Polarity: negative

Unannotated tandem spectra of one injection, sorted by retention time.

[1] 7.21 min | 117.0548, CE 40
MZ: [71.0491, 73.0283, 99.9245, 100.9236, 117.0548]
rel: [32, 135, 1000, 33, 40]

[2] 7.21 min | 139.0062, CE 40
MZ: [96.9590, 139.0049]
rel: [1000, 506]

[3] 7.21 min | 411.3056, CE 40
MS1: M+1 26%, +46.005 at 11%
MZ: [58.8777, 64.4464, 117.5775, 217.2516, 305.5113, 359.5661, 411.3059]
rel: [30, 30, 34, 99, 116, 34, 1000]

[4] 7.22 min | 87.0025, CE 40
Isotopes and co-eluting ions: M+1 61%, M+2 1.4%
MZ: [87.0021]
rel: [1000]

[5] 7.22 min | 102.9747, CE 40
MZ: [57.0333, 58.9576, 59.0125, 87.9243, 102.9744]
rel: [15, 11, 28, 16, 1000]

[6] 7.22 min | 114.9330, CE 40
MZ: [75.9824, 97.9302, 104.0664, 114.9329]
rel: [12, 172, 14, 1000]

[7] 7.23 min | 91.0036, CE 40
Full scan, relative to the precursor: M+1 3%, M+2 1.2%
MZ: [65.0135]
rel: [1000]

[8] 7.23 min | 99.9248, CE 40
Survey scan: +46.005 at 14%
MZ: [99.9246, 99.9486, 99.9550, 100.0019]
rel: [1000, 9, 5, 6]

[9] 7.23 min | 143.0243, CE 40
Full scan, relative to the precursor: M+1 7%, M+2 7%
MZ: [115.0284, 143.0234]
rel: [43, 1000]

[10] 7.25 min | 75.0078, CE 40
MZ: [72.9919, 75.0076]
rel: [51, 1000]

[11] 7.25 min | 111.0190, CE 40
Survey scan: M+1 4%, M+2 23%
MZ: [64.0180, 66.9935, 111.0189]
rel: [35, 43, 1000]

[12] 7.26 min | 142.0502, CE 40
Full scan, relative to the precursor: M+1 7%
MZ: [137.8773]
rel: [1000]
